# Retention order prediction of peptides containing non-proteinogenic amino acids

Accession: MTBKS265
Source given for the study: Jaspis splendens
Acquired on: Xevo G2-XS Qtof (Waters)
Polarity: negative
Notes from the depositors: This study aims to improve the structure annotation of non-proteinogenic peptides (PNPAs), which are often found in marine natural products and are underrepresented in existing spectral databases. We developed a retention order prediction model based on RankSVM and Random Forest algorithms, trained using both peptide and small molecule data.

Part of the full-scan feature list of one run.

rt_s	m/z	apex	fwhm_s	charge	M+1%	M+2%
271	730.309	2.7e2	1	-	-	-
271	696.339	2.8e2	1	-	-	-
271	1421.790	2.9e2	1	-	-	-
272	729.327	3.9e2	2	-	-	-
272	145.926	3.1e2	1	-	-	-
272	711.383	2.2e2	1	-	-	-
272	1422.734	2.8e2	1	-	-	-
272	145.931	2.9e2	3	-	-	-
272	729.845	2.5e2	1	-	-	-
272	696.366	2.5e2	1	-	-	-
273	1421.723	4.6e2	2	-	-	-
273	695.850	3.7e2	4	-	-	-
273	146.937	2.6e2	1	-	-	-
273	730.322	2.4e2	2	-	-	-
273	711.369	2.8e2	1	-	-	-
273	1420.765	5.9e2	1	1	34	-
274	711.382	2.1e2	1	-	-	-
274	710.877	5.1e2	1	-	-	-
274	695.859	3.0e2	1	-	-	-
274	159.105	2.2e2	1	-	-	-
274	116.928	4.2e2	4	-	-	-
274	1392.733	2.8e2	1	-	-	-
274	1422.775	2.4e2	1	-	-	-
274	697.358	2.2e2	1	-	-	-
275	1422.754	3.8e2	1	1	34	-
275	1408.795	2.3e2	1	-	-	-
275	145.931	3.4e2	4	-	-	-
275	1407.824	2.1e2	1	-	-	-
275	696.356	3.2e2	1	-	-	-
275	729.829	4.0e2	1	1	64	-
276	1420.712	4.1e2	1	1	94	49
276	116.927	3.1e2	0	-	-	-
276	711.368	2.8e2	1	-	-	-
276	696.342	2.2e2	1	-	-	-
276	116.930	4.8e2	1	-	-	-
276	1408.772	5.3e2	0	-	-	-
276	1420.760	4.9e2	1	-	-	-
276	145.928	2.4e2	1	-	-	-
276	1409.760	3.3e2	1	1	43	-
276	730.329	3.0e2	1	-	-	-
